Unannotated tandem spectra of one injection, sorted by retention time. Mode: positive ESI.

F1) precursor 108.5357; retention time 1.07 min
87.002:999 90.949:761 96.095:460 96.960:380

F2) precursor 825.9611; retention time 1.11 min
142.061:257 172.998:187 186.101:202 243.900:217 333.091:252 420.975:282 693.929:222 694.063:187 695.934:212 825.964:999

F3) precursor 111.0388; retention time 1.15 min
96.007:336 99.013:999 100.032:148

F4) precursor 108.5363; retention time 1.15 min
87.006:285 90.941:174 97.519:377 98.512:999 99.536:140 105.822:68

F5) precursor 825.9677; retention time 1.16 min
250.885:252 263.899:207 265.895:252 335.905:216 357.918:234 422.785:207 471.918:211 728.818:248 790.147:216 825.962:999

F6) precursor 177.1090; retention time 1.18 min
97.089:390 97.969:308 112.954:232 113.960:371 136.952:232 140.988:214 141.090:320 141.958:226 158.961:509 159.968:999

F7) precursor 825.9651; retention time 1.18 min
316.126:246 335.898:218 339.895:246 561.933:223 581.934:256 600.917:256 693.974:256 711.952:270 739.958:213 825.966:999

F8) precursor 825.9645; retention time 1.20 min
229.924:300 232.924:300 258.000:271 292.947:283 339.906:370 445.964:254 539.154:306 718.854:254 777.796:248 825.969:999

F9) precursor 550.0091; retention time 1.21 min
131.976:531 334.962:486 365.141:450 429.029:369 511.967:378 525.996:414 526.981:999 527.018:504 527.488:567 529.001:594

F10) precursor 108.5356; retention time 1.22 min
87.004:999 90.951:606 98.965:190 98.987:178 100.881:559

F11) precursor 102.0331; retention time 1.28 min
79.019:370 88.023:999 97.025:684 100.038:684

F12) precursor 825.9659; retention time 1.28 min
185.947:442 247.952:357 250.881:457 337.057:428 344.245:328 476.945:464 770.771:378 772.643:364 823.032:428 825.965:999

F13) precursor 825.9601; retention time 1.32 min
234.958:290 337.905:438 342.904:296 357.910:290 358.881:313 490.881:290 581.933:284 693.951:284 740.115:301 825.962:999

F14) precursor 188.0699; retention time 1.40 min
112.020:327 118.060:437 128.976:386 146.061:789 146.089:411 168.943:252 170.058:453 182.209:50 188.068:999

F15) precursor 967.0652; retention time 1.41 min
262.119:225 677.979:262 764.871:216 789.980:212 790.988:229 888.851:254 922.004:999 922.175:196 923.018:221 923.201:200

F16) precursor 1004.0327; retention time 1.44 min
494.862:392 621.920:293 653.850:314 791.013:293 798.489:278 898.794:264 920.329:328 943.706:271 943.985:999 944.986:250

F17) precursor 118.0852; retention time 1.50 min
89.069:248 118.085:999

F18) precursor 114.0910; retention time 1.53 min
113.033:158 113.068:145 113.941:200 114.091:999

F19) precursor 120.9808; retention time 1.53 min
83.842:52 84.961:999 90.525:482 90.820:112 99.518:267 99.532:233

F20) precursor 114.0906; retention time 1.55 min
83.700:146 94.206:71 96.081:131 114.089:999

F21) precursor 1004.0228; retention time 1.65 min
324.870:229 602.858:161 745.077:239 766.996:161 883.673:193 908.655:198 922.025:198 928.761:172 943.993:999 945.021:193

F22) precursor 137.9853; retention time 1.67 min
84.958:819 102.971:999 120.045:349 120.983:295

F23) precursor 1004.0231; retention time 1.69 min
350.250:367 521.161:273 871.823:341 876.702:307 905.117:265 943.992:999 944.995:819 945.117:427 947.031:299 949.486:256

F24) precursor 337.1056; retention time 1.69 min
97.105:999 101.061:763 161.816:83 164.197:707 206.088:624 254.246:610 318.237:819 335.217:666 335.333:361

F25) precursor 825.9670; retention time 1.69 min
82.951:431 337.945:477 402.946:401 469.929:394 569.868:379 654.328:500 686.808:386 692.002:386 781.132:462 825.962:999

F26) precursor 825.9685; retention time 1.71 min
227.915:174 265.892:193 301.929:197 375.038:201 431.945:170 649.435:204 695.928:182 786.932:223 822.016:182 825.970:999

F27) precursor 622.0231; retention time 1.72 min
231.053:471 274.944:339 351.967:355 394.874:413 397.949:305 539.985:396 561.147:281 563.098:297 565.208:297 622.032:999

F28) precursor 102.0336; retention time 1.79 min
79.017:620 84.958:371 88.022:999 90.868:83 97.029:651

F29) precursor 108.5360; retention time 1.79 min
87.006:999 90.943:460 96.007:437 98.022:117 105.013:500

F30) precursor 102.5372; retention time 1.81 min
79.019:766 88.003:739 88.021:972 97.026:999

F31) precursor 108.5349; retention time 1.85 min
87.002:749 90.947:805 96.013:999 99.013:860

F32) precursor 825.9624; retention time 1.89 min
164.913:462 245.894:472 261.904:462 337.919:629 344.267:527 512.795:555 559.133:500 693.922:490 754.107:546 825.957:999

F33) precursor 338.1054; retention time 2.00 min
115.109:926 200.926:156 212.202:416 215.091:219 233.045:469 265.154:541 305.866:291 311.699:177 320.289:541 338.105:999

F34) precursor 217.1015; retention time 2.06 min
141.068:280 144.075:999 145.091:333 153.094:859 171.097:377 181.099:517 183.096:500 201.101:482

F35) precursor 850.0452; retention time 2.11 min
238.012:422 258.297:560 259.945:439 260.769:568 560.944:431 612.684:413 696.008:465 808.008:999 821.881:482 850.042:672

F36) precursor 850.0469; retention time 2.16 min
190.951:441 256.970:500 301.922:411 359.959:492 561.128:455 563.956:793 575.172:448 807.989:852 808.024:999 850.040:558

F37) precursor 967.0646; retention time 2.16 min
211.095:361 291.176:375 442.984:409 443.084:354 498.424:389 519.012:395 838.756:375 922.010:999 922.987:444 963.071:368

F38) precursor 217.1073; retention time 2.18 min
99.044:931 113.058:999 144.095:305 169.986:559 173.081:999 183.063:643 183.102:897 183.152:728 187.130:593 201.115:796

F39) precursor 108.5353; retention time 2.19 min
87.000:999 90.949:403 91.057:343 92.987:89

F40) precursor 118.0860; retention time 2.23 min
106.032:261 118.086:999

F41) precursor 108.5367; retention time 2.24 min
87.002:981 90.949:999 99.068:410

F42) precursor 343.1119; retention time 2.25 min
143.971:426 163.073:999 163.093:582 181.051:513 193.125:426 269.835:530 273.006:417 313.108:521 326.011:617 341.271:513

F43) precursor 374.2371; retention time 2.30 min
107.067:785 145.087:602 163.098:479 205.133:428 210.114:418 250.117:673 295.220:448 347.135:520 357.215:999 358.211:479

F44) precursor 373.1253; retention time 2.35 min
122.889:637 133.083:448 140.071:542 172.990:448 177.106:431 241.058:620 255.103:474 321.187:379 357.212:879 373.125:999

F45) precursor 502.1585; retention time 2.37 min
127.033:406 152.072:430 167.031:357 173.040:351 202.921:327 249.128:339 317.081:351 454.912:521 459.081:333 502.164:999

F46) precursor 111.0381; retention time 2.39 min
87.006:731 88.020:700 90.004:515 96.013:639 99.012:999 108.851:391

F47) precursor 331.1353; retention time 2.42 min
125.036:150 149.057:487 167.075:143 185.080:125 237.111:132 253.005:118 269.144:127 290.163:153 329.184:141 331.135:999

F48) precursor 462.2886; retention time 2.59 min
111.044:186 165.013:154 173.102:156 185.132:164 264.934:183 265.143:999 266.144:159 445.213:183 445.266:407 446.256:232

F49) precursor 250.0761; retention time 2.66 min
97.031:396 113.060:357 143.004:341 143.106:587 163.052:634 193.064:555 194.063:341 209.009:444 213.116:714 215.123:999

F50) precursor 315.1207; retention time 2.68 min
132.060:305 149.058:999 163.113:263 185.118:174 203.178:311 221.979:293 253.062:269 271.199:269 279.086:180 298.268:287

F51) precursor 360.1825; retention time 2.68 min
163.001:187 163.073:999 169.002:217 192.077:527 193.092:302 230.144:204 249.112:213 313.195:196 341.062:204 358.174:264

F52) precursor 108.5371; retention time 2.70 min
87.000:815 96.013:999

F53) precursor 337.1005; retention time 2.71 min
134.062:493 140.120:516 198.188:769 212.191:781 217.042:734 239.191:539 282.170:562 284.911:631 301.069:643 301.097:999

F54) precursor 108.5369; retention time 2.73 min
86.004:580 87.002:564 90.943:403 96.008:999 105.011:258

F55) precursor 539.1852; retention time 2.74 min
162.066:429 163.072:331 175.033:359 181.046:387 293.178:338 313.196:429 358.979:401 375.150:380 505.139:345 539.184:999

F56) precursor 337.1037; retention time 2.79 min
121.042:917 181.083:477 183.060:449 217.108:999 261.248:522 277.064:495 292.902:495 296.109:449 297.897:559 314.869:504

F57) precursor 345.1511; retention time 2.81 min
137.060:167 137.095:180 163.071:151 163.113:154 179.083:224 183.082:183 262.944:186 298.028:197 299.096:197 345.152:999

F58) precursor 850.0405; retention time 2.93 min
173.995:391 193.001:496 206.096:433 359.948:482 369.970:447 735.207:398 756.051:461 807.991:999 809.012:538 850.047:510

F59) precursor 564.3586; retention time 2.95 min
89.059:402 133.085:520 167.072:546 241.080:366 474.123:319 547.321:510 547.332:433 548.146:330 561.161:397 564.355:999

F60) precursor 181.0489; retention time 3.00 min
112.953:401 128.059:173 139.979:409 140.993:291 145.103:645 162.028:362 162.064:362 181.052:999

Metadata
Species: Homo sapiens
MS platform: maXis
Material: skin swab, Armpit
Clinical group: healthy
Treatment: personal products resumed
Time: week 9
Method: C18 positive ESI, maXis Q-TOF
Data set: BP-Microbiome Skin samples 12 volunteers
